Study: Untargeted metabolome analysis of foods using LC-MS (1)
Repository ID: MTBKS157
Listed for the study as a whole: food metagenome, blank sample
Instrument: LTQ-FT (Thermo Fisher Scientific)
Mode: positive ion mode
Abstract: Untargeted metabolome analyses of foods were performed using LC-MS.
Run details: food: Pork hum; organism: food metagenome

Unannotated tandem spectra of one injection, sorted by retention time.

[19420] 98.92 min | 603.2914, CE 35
peakList <- data.frame(mz = c(199.155, 241.116, 245.125, 247.126, 259.285, 269.248, 287.250, 311.044, 317.143, 329.047, 353.249, 354.043, 361.432, 415.226, 421.405, 429.990, 431.152, 441.069, 462.408, 493.463, 494.776, 498.686, 505.368, 511.125, 535.861, 543.191, 551.497, 553.104, 559.519, 561.545, 565.220, 566.600, 567.522, 584.416, 585.435, 586.510),
  y = c(4, 5, 2, 3, 5, 30, 39, 4, 7, 4, 5, 2, 62, 3, 3, 5, 5, 5, 3, 4, 2, 3, 5, 4, 7, 7, 4, 4, 6, 3, 2, 4, 3, 20, 100, 3))

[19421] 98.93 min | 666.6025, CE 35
peakList <- data.frame(mz = c(306.055, 310.342, 311.986, 357.259, 367.399, 392.136, 396.387, 436.176, 476.138, 486.246, 504.158, 517.741, 519.429, 567.405, 582.539, 589.525, 592.276, 600.699, 608.564, 617.400, 628.828, 630.119, 630.889, 635.409, 648.537, 649.363),
  y = c(36, 35, 30, 6, 21, 44, 4, 31, 12, 37, 11, 34, 39, 42, 26, 30, 11, 25, 53, 93, 16, 15, 15, 19, 100, 27))

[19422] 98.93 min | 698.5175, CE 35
peakList <- data.frame(mz = c(310.170, 335.286, 338.147, 340.234, 356.236, 375.258, 376.034, 381.398, 389.264, 390.322, 391.221, 398.192, 416.330, 425.358, 429.737, 449.334, 453.304, 520.740, 538.302, 547.534, 551.464, 573.635, 587.331, 589.517, 601.608, 624.298, 631.786, 639.460, 645.794, 664.494, 669.562, 672.027, 673.191, 681.537, 682.429, 683.360),
  y = c(6, 7, 7, 5, 24, 6, 10, 7, 36, 7, 7, 11, 8, 5, 6, 5, 8, 5, 17, 5, 8, 25, 17, 8, 17, 7, 10, 8, 14, 13, 10, 10, 19, 11, 100, 60))

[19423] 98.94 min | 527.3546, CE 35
peakList <- data.frame(mz = c(308.263, 315.092, 369.199, 390.817, 393.299, 448.258, 455.826, 467.252, 491.901, 496.344, 509.269, 510.398),
  y = c(2, 2, 2, 3, 2, 3, 4, 3, 4, 3, 100, 45))

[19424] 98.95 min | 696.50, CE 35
peakList <- data.frame(mz = c(248.808, 269.215, 274.860, 301.375, 324.745, 381.468, 419.022, 421.357, 459.160, 460.876, 493.363, 516.076, 531.641, 533.195, 534.516, 535.196, 543.685, 545.334, 547.360, 561.446, 567.857, 569.930, 583.394, 589.626, 602.624, 604.435, 625.886, 629.240, 630.046, 639.133, 643.436, 661.440, 665.421, 678.454, 679.556, 687.760),
  y = c(10, 5, 18, 7, 11, 7, 5, 7, 9, 16, 9, 7, 9, 9, 6, 5, 11, 6, 19, 28, 22, 12, 16, 8, 6, 6, 8, 21, 14, 9, 28, 32, 23, 100, 16, 8))

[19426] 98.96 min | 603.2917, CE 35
peakList <- data.frame(mz = c(171.180, 203.027, 245.244, 259.159, 269.322, 282.163, 287.308, 316.964, 319.276, 335.269, 341.089, 353.156, 361.352, 367.398, 391.274, 393.183, 417.447, 427.327, 441.435, 447.741, 456.144, 457.136, 475.285, 487.035, 511.487, 513.135, 531.536, 534.033, 540.392, 556.472, 559.705, 562.061, 582.189, 584.530, 585.343, 586.155),
  y = c(3, 6, 10, 6, 27, 5, 46, 29, 5, 14, 6, 5, 72, 3, 6, 3, 4, 4, 10, 11, 5, 7, 6, 6, 7, 6, 4, 4, 4, 7, 4, 6, 16, 28, 100, 10))

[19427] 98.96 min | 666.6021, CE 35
peakList <- data.frame(mz = c(259.118, 336.341, 340.062, 357.139, 361.057, 369.183, 371.144, 375.364, 395.027, 400.989, 414.407, 420.379, 424.219, 443.772, 454.393, 461.404, 464.259, 479.820, 515.295, 532.483, 564.396, 567.877, 579.437, 592.621, 596.490, 599.411, 617.493, 620.264, 620.926, 622.423, 625.139, 630.364, 631.402, 635.426, 648.526, 649.284),
  y = c(16, 11, 18, 28, 19, 12, 8, 6, 12, 7, 5, 19, 26, 11, 5, 14, 15, 18, 100, 16, 9, 10, 22, 72, 24, 7, 46, 25, 7, 17, 16, 30, 31, 18, 88, 25))

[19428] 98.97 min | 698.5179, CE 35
peakList <- data.frame(mz = c(302.262, 330.130, 349.206, 351.264, 398.245, 438.428, 447.389, 589.505, 602.686, 681.801, 682.433, 684.053),
  y = c(16, 24, 66, 9, 40, 52, 15, 10, 52, 30, 100, 13))

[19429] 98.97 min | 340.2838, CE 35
peakList <- data.frame(mz = c(97.079, 109.070, 123.047, 126.839, 132.918, 138.871, 140.899, 142.131, 146.923, 183.995, 186.947, 189.114, 196.079, 221.217, 235.969, 245.136, 263.247, 280.318, 298.253, 298.878, 322.193, 323.144),
  y = c(10, 5, 4, 5, 5, 5, 7, 28, 6, 16, 10, 5, 7, 7, 8, 7, 56, 75, 100, 15, 68, 5))

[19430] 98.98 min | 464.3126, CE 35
peakList <- data.frame(mz = c(446.395),
  y = c(100))

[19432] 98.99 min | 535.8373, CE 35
peakList <- data.frame(mz = c(196.050, 254.272, 283.101, 287.139, 303.307, 320.169, 335.303, 353.274, 364.265, 367.115, 376.700, 391.334, 395.475, 402.174, 409.347, 434.439, 449.195, 465.562, 474.573, 475.942, 482.287, 490.194, 491.061, 492.321, 494.502, 496.175, 498.479, 499.487, 500.261, 517.382, 518.272, 519.193),
  y = c(28, 27, 18, 20, 10, 3, 16, 19, 4, 7, 35, 8, 24, 4, 6, 7, 22, 21, 5, 50, 11, 15, 14, 15, 54, 17, 45, 8, 30, 100, 21, 37))

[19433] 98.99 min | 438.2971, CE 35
peakList <- data.frame(mz = c(420.353, 421.298),
  y = c(100, 52))

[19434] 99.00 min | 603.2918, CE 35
peakList <- data.frame(mz = c(199.130, 259.188, 269.239, 283.070, 287.344, 305.308, 315.260, 317.048, 335.188, 343.305, 357.102, 361.174, 361.779, 375.394, 415.473, 441.386, 454.905, 493.446, 503.336, 521.385, 533.391, 535.701, 543.481, 547.014, 553.456, 567.298, 574.403, 584.225, 585.343, 593.248, 594.420),
  y = c(6, 5, 46, 4, 21, 2, 3, 22, 3, 4, 5, 46, 15, 4, 4, 11, 6, 3, 6, 3, 6, 4, 6, 5, 8, 7, 3, 4, 100, 10, 3))

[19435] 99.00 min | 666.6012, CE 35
peakList <- data.frame(mz = c(331.779, 384.995, 536.490, 564.448, 566.730, 592.831, 609.817, 617.214, 624.607, 629.998, 631.395, 649.494),
  y = c(39, 9, 23, 83, 51, 21, 9, 21, 100, 30, 10, 67))

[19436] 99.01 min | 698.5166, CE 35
peakList <- data.frame(mz = c(279.182, 333.399, 356.322, 374.227, 391.243, 400.308, 402.956, 407.492, 423.503, 426.444, 440.705, 502.226, 506.764, 509.409, 538.072, 547.336, 558.625, 560.427, 564.907, 567.508, 583.547, 587.476, 596.570, 601.684, 603.511, 615.711, 617.688, 622.003, 645.826, 647.681, 654.900, 656.123, 665.535, 681.861, 682.567, 683.663),
  y = c(59, 38, 32, 22, 21, 22, 27, 34, 49, 36, 30, 51, 28, 40, 48, 27, 33, 36, 51, 42, 27, 57, 20, 45, 24, 81, 22, 24, 69, 74, 33, 22, 64, 91, 37, 100))

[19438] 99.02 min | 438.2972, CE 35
peakList <- data.frame(mz = c(267.317, 284.316, 396.071, 420.314, 421.349),
  y = c(2, 20, 2, 58, 100))

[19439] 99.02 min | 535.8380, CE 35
peakList <- data.frame(mz = c(194.889, 249.315, 267.318, 284.896, 292.071, 312.745, 318.260, 335.374, 354.225, 415.153, 431.289, 437.504, 461.256, 465.474, 469.292, 487.001, 489.257, 490.439, 491.069, 493.893, 518.323),
  y = c(6, 8, 12, 11, 7, 7, 100, 18, 4, 10, 17, 10, 15, 10, 7, 44, 3, 17, 19, 30, 29))

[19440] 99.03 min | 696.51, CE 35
peakList <- data.frame(mz = c(233.191, 241.183, 272.082, 285.312, 351.341, 387.389, 401.657, 423.427, 430.246, 462.524, 465.708, 497.446, 503.518, 505.070, 531.268, 533.400, 535.490, 547.384, 561.816, 573.126, 594.295, 607.046, 611.629, 625.224, 629.620, 643.337, 650.616, 653.788, 658.247, 661.744, 665.584, 678.398, 679.626),
  y = c(9, 27, 41, 31, 31, 9, 6, 4, 19, 11, 4, 51, 30, 7, 7, 12, 8, 17, 39, 4, 37, 25, 42, 7, 100, 42, 19, 35, 19, 58, 15, 53, 34))

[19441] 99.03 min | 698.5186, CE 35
peakList <- data.frame(mz = c(325.100, 355.940, 406.476, 442.264, 506.288, 545.386, 553.171, 560.462, 568.951, 569.969, 611.522, 623.228, 629.257, 654.311, 668.381, 671.651, 680.431, 681.484),
  y = c(23, 18, 20, 11, 48, 60, 60, 14, 33, 14, 46, 45, 36, 8, 38, 100, 70, 75))

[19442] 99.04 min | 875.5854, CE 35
peakList <- data.frame(mz = c(438.315, 716.650, 725.840, 731.527, 734.578, 786.945, 795.771, 800.763, 814.819, 817.763, 854.335),
  y = c(100, 5, 22, 16, 4, 12, 9, 2, 8, 6, 4))

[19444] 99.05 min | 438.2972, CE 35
peakList <- data.frame(mz = c(284.350, 420.326, 421.302),
  y = c(28, 100, 29))

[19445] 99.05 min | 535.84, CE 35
peakList <- data.frame(mz = c(166.206, 231.147, 272.295, 284.778, 287.148, 297.359, 345.099, 403.313, 404.164, 408.204, 415.344, 437.275, 438.247, 440.495, 461.125, 469.289, 472.103, 475.410, 486.343, 487.154, 489.287, 490.417, 494.191, 517.252),
  y = c(26, 9, 33, 14, 25, 37, 20, 55, 27, 10, 55, 13, 53, 20, 6, 17, 40, 47, 7, 22, 42, 15, 6, 100))

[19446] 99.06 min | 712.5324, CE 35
peakList <- data.frame(mz = c(259.183, 327.190, 351.217, 383.417, 423.404, 432.361, 473.375, 487.308, 491.408, 505.280, 507.522, 511.363, 513.813, 517.686, 520.276, 523.453, 527.416, 528.499, 533.556, 545.134, 545.776, 547.407, 563.234, 587.684, 604.650, 609.451, 627.484, 644.129, 645.437, 659.384, 663.547, 677.198, 685.891, 693.781, 694.622, 702.851),
  y = c(23, 46, 19, 15, 61, 13, 15, 20, 12, 100, 20, 11, 14, 15, 10, 33, 44, 11, 10, 45, 39, 25, 32, 10, 13, 10, 91, 12, 78, 10, 27, 15, 9, 11, 51, 15))

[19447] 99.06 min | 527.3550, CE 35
peakList <- data.frame(mz = c(181.938, 279.135, 368.133, 413.970, 423.240, 438.146, 478.524, 491.467, 508.798, 510.341),
  y = c(10, 4, 4, 7, 13, 12, 3, 17, 47, 100))

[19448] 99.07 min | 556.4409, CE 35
peakList <- data.frame(mz = c(209.828, 210.857, 227.066, 337.314, 371.370, 407.244, 435.080, 495.528, 507.352, 513.544, 514.560, 539.224),
  y = c(5, 3, 2, 4, 3, 4, 4, 4, 13, 3, 2, 100))

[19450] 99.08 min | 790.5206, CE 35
peakList <- data.frame(mz = c(375.255, 391.820, 407.458, 440.487, 491.529, 613.694, 614.624, 631.374, 632.590, 653.849, 654.637, 671.928, 672.551, 711.411, 736.346, 754.465, 772.202, 773.446),
  y = c(3, 6, 9, 21, 12, 31, 16, 4, 21, 4, 35, 7, 15, 9, 9, 92, 100, 10))

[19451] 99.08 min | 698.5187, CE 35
peakList <- data.frame(mz = c(234.908, 295.213, 310.203, 351.199, 411.463, 429.341, 431.522, 440.510, 505.357, 511.851, 526.279, 545.668, 550.203, 563.376, 567.558, 599.510, 601.965, 608.373, 613.532, 624.199, 645.600, 651.300, 662.418, 663.807, 679.550, 680.394),
  y = c(31, 5, 45, 41, 13, 32, 24, 8, 100, 16, 10, 30, 15, 10, 15, 67, 22, 11, 76, 8, 96, 18, 32, 74, 96, 20))

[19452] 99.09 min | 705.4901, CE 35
peakList <- data.frame(mz = c(319.378, 335.348, 336.391, 337.375, 349.403, 351.363, 353.236, 359.314, 375.257, 391.356, 392.315, 393.281, 400.292, 409.337, 493.029, 547.390, 561.534, 563.453, 564.547, 565.514, 574.635, 575.568, 576.415, 577.498, 590.624, 591.544, 593.498, 594.379, 595.418, 604.473, 605.599, 619.761, 649.502, 659.814, 686.418, 687.584),
  y = c(4, 21, 7, 5, 3, 3, 100, 3, 6, 9, 11, 13, 3, 47, 4, 6, 11, 3, 12, 5, 8, 10, 5, 7, 7, 7, 9, 6, 5, 9, 14, 4, 3, 7, 9, 52))

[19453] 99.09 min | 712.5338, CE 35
peakList <- data.frame(mz = c(227.006, 275.166, 289.090, 351.358, 383.401, 407.066, 417.403, 423.246, 449.970, 453.345, 457.382, 482.263, 489.239, 493.388, 496.346, 505.365, 519.518, 527.472, 543.442, 544.454, 545.530, 563.711, 568.667, 587.711, 627.211, 627.824, 630.470, 631.467, 644.839, 645.622, 653.361, 662.392, 666.613, 677.610, 693.555, 694.633),
  y = c(27, 10, 13, 27, 11, 13, 8, 23, 7, 6, 8, 10, 14, 6, 7, 95, 17, 32, 18, 17, 100, 19, 8, 6, 15, 16, 7, 6, 25, 52, 10, 11, 8, 21, 20, 24))

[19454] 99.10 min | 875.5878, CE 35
peakList <- data.frame(mz = c(244.825, 420.685, 438.365, 440.994, 485.188, 543.601, 545.722, 561.827, 606.566, 674.249, 688.858, 702.195, 719.791, 735.539, 765.196, 815.894, 831.914, 844.198, 845.404, 853.973, 858.219),
  y = c(12, 11, 100, 4, 11, 6, 5, 9, 6, 5, 10, 2, 5, 8, 4, 5, 20, 3, 14, 8, 5))
